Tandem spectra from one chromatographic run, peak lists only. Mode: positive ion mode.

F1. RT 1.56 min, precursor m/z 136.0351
strong (>30%): 122.019 113.019
medium (5-30%): 136.035 104.008 99.004 97.008 80.993 78.997
weak (<5%): 111.024 95.009 75.989 60.987

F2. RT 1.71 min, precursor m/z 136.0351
strong (>30%): 122.019 113.019
medium (5-30%): 136.035 99.003 97.008 78.997
weak (<5%): 111.023 104.009 95.009 91.054 80.993 60.987

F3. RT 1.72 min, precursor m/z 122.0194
strong (>30%): 122.019
medium (5-30%): 104.008 99.004 97.008 80.993 78.997 60.987
weak (<5%): 50.057

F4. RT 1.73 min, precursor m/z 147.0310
strong (>30%): 124.015
medium (5-30%): 142.026 128.951 97.008
weak (<5%): 147.031 122.019 114.972 106.004 100.999 99.004 82.989 80.993 78.997 60.987 55.935

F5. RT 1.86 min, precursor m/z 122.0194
strong (>30%): 122.019
medium (5-30%): 104.009 99.003 97.008 80.993 78.997 60.987
weak (<5%): 65.921 62.983

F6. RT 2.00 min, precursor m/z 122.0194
strong (>30%): 122.019
medium (5-30%): 99.003 97.008 78.997
weak (<5%): 120.024 104.009 80.993 62.983 60.987

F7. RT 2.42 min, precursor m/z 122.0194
strong (>30%): 122.020
medium (5-30%): 99.003 97.008 78.997
weak (<5%): 120.024 104.009 80.993 60.987

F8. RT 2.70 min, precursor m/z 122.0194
strong (>30%): 122.019
medium (5-30%): 99.003 97.008 78.997
weak (<5%): 104.009 80.993 60.987

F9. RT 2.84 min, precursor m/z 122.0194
strong (>30%): 122.020
medium (5-30%): 99.003 97.008 78.997
weak (<5%): 104.009 80.993 62.983 60.987

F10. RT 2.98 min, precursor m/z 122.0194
strong (>30%): 122.019
medium (5-30%): 104.009 99.003 97.008 80.993 78.997 60.987
weak (<5%): 88.123 63.077

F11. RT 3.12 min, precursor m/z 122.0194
strong (>30%): 122.019
medium (5-30%): 99.003 97.008 78.997
weak (<5%): 120.024 104.009 80.993 60.987

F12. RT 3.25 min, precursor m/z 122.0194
strong (>30%): 122.020
medium (5-30%): 99.003 97.008 78.997
weak (<5%): 120.024 104.009 80.993 60.987

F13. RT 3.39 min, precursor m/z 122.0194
strong (>30%): 122.020
medium (5-30%): 99.004 97.008 78.997
weak (<5%): 104.009 80.993 62.983 60.987

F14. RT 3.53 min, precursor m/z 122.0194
strong (>30%): 122.019
medium (5-30%): 104.009 99.004 97.008 80.993 78.997 60.987

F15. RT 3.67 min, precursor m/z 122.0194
strong (>30%): 122.019
medium (5-30%): 99.003 97.008 78.997
weak (<5%): 104.009 80.993 60.987

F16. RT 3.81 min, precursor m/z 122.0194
strong (>30%): 122.019
medium (5-30%): 99.003 97.008 78.997
weak (<5%): 120.024 104.009 80.993 60.987

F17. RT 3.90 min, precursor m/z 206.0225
strong (>30%): 183.007 173.022
medium (5-30%): 206.023 184.986 175.001 171.027 155.012 153.016
weak (<5%): 201.017 167.879 164.996 156.991 57.945

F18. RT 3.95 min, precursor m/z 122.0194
strong (>30%): 122.019
medium (5-30%): 99.004 97.008 78.997
weak (<5%): 120.024 104.009 80.993 60.987

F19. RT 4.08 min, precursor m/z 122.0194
strong (>30%): 122.019
medium (5-30%): 104.008 99.003 97.008 78.997 60.987
weak (<5%): 87.926 85.997 80.993 72.882 66.079

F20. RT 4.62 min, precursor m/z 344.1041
strong (>30%): 344.104 257.036
medium (5-30%): 300.114 270.068
weak (<5%): 241.042 210.267 89.054

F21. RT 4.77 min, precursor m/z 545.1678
strong (>30%): 545.169 252.078
medium (5-30%): 458.100 208.088 178.041 165.009
weak (<5%): 440.344 410.063 316.080 149.014

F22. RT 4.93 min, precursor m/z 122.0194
strong (>30%): 122.019
medium (5-30%): 99.004 97.008 79.018 78.997 60.987 56.965
weak (<5%): 104.009 93.028 90.900 88.023 80.993 70.013 62.092

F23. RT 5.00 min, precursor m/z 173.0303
strong (>30%): 150.014 122.020
medium (5-30%): 132.004 104.009 99.003 80.993 56.965
weak (<5%): 147.993 141.826 107.951 98.997

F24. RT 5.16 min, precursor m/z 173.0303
strong (>30%): 150.014 122.020
medium (5-30%): 132.004 104.009 99.003 90.904 80.993
weak (<5%): 90.109

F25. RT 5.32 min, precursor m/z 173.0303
strong (>30%): 150.014 122.019
medium (5-30%): 132.004 104.009 99.003 97.008
weak (<5%): 173.031 149.980 148.977 131.034 128.144 126.998 125.961 108.988 107.950 100.112 90.904 80.993 78.997 71.929 57.034 55.935

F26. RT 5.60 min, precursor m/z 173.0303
strong (>30%): 150.014 122.019
medium (5-30%): 132.004 104.008 99.003
weak (<5%): 173.030 155.070 149.941 148.978 131.034 127.076 126.999 107.950 100.112 97.008 80.993 78.997 67.055 57.034

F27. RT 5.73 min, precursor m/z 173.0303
strong (>30%): 150.014 122.019
medium (5-30%): 132.004 104.009 99.003 97.008 80.993
weak (<5%): 173.030 155.070 149.979 149.961 149.940 131.034 130.966 126.998 108.988 100.112 90.977 78.997 62.983 57.034

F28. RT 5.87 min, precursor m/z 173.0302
strong (>30%): 150.014 122.020
medium (5-30%): 132.004 104.009 99.004 97.008 80.993
weak (<5%): 173.031 149.980 148.977 131.034 126.998 108.988 107.950 100.112 90.948 78.997

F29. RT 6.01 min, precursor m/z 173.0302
strong (>30%): 150.014 122.019
medium (5-30%): 132.004 104.009 99.003 97.008
weak (<5%): 173.030 148.977 131.034 126.998 107.951 100.112 80.993 78.997 62.983 57.034

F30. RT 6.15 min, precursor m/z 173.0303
strong (>30%): 150.014 122.019
medium (5-30%): 132.004 104.009 99.003 97.008 80.993
weak (<5%): 173.031 149.979 149.941 131.034 126.998 108.988 100.112 89.940 78.997

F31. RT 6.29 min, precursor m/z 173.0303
strong (>30%): 150.014 122.019
medium (5-30%): 132.004 104.009 99.003 97.008 80.993
weak (<5%): 173.030 149.940 131.034 126.998 108.988 107.950 100.112 78.997 57.034 55.935

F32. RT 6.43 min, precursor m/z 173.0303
strong (>30%): 150.014 122.019 99.003
medium (5-30%): 132.004 104.009 97.008 80.993
weak (<5%): 173.030 131.034 130.967 126.998 108.988 100.112 78.997

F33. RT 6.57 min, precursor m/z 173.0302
strong (>30%): 150.014 122.019
medium (5-30%): 132.004 104.009 99.003 97.008 80.993
weak (<5%): 173.030 149.979 149.940 148.977 131.034 126.998 108.988 100.112 78.997

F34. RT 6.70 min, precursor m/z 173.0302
strong (>30%): 150.014 122.019 99.003
medium (5-30%): 132.004 104.009 97.008 80.993
weak (<5%): 173.031 164.956 149.979 148.977 131.034 128.143 126.998 108.988 100.112 90.903 78.997

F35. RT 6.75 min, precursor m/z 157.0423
strong (>30%): 157.042 120.077 119.069
weak (<5%): 92.058 91.054 74.883 56.965

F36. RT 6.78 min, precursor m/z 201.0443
strong (>30%): 155.046 120.077
medium (5-30%): 184.024 154.042 119.068
weak (<5%): 166.014 142.014 141.011 138.019 118.065 114.019 92.058

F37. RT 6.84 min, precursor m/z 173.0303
strong (>30%): 150.014 122.019 99.003
medium (5-30%): 132.004 104.009 97.008 80.993
weak (<5%): 173.030 149.979 148.977 126.998 108.988 107.951 100.112 90.904 62.983

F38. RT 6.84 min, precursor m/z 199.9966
strong (>30%): 154.042
medium (5-30%): 119.073 118.065
weak (<5%): 199.996 183.021 176.981 165.010 158.971 141.010 137.015 128.951 91.055 55.935

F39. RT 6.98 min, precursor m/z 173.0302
strong (>30%): 150.014 122.019
medium (5-30%): 132.004 104.009 99.003 97.008 80.993
weak (<5%): 173.030 149.979 149.941 148.977 131.034 128.144 126.999 108.988 100.112 78.997 57.034

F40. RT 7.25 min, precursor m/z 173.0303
strong (>30%): 150.014 122.019
medium (5-30%): 132.004 104.009 99.003 97.008
weak (<5%): 173.030 131.034 126.998 108.988 100.112 80.993 78.997

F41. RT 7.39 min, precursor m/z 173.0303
strong (>30%): 150.014 122.019
medium (5-30%): 132.004 104.009 99.003 97.008
weak (<5%): 173.030 149.979 126.998 108.988 107.950 100.112 80.993 78.997

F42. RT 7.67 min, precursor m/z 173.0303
strong (>30%): 150.014 122.019
medium (5-30%): 132.004 104.009 99.003 97.008 80.993
weak (<5%): 173.031 148.976 131.034 126.998 108.988 100.112 78.997 62.982

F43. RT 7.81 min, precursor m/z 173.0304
strong (>30%): 150.014 122.020
medium (5-30%): 132.004 104.009 99.004 97.008 80.993
weak (<5%): 173.030 131.034 126.998 108.988 100.112 78.997

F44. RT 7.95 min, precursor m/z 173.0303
strong (>30%): 150.014 122.019 99.003
medium (5-30%): 132.004 104.009 80.993
weak (<5%): 173.031 149.979 148.977 131.969 131.034 128.144 126.998 108.988 97.008 78.997

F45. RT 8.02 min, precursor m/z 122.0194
strong (>30%): 122.019 97.008 79.018
medium (5-30%): 99.003 88.023 78.997 70.013 56.965
weak (<5%): 120.024 104.009 80.993 61.008 60.987 58.961

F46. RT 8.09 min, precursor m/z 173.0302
strong (>30%): 150.014 122.019
medium (5-30%): 132.004 104.009 99.003 97.008 80.993
weak (<5%): 173.030 131.034 128.143 126.998 125.962 108.988 100.113 78.997

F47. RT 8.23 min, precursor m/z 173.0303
strong (>30%): 150.014 122.019
medium (5-30%): 132.004 104.009 99.003 97.008 80.993
weak (<5%): 173.031 148.978 126.998 100.112 78.997

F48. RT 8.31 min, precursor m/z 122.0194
strong (>30%): 122.019 97.008 79.018
medium (5-30%): 99.003 88.023 78.997 70.013 56.965
weak (<5%): 120.024 104.009 80.993 79.881 61.008 60.987 58.998

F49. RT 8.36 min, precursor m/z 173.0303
strong (>30%): 150.014 122.019
medium (5-30%): 132.004 104.009 99.003 80.993
weak (<5%): 120.033

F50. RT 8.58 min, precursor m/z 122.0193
strong (>30%): 122.019 97.008 79.018
medium (5-30%): 99.003 88.023 78.997 70.013 56.965
weak (<5%): 120.023 104.009 93.887 84.960 80.993 74.975 61.008 60.987 58.961

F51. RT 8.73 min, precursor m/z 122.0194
strong (>30%): 122.019 97.008 79.018
medium (5-30%): 99.003 88.023 78.997 70.013 56.965
weak (<5%): 120.024 104.009 84.960 80.993 75.095 74.976 61.008 60.987

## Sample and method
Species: Camellia sinensis
Mass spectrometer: Thermo Q-Exactive Focus
Preparation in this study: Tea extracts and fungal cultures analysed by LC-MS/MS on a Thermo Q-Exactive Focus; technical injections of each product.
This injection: material: dark tea leaves
Dataset: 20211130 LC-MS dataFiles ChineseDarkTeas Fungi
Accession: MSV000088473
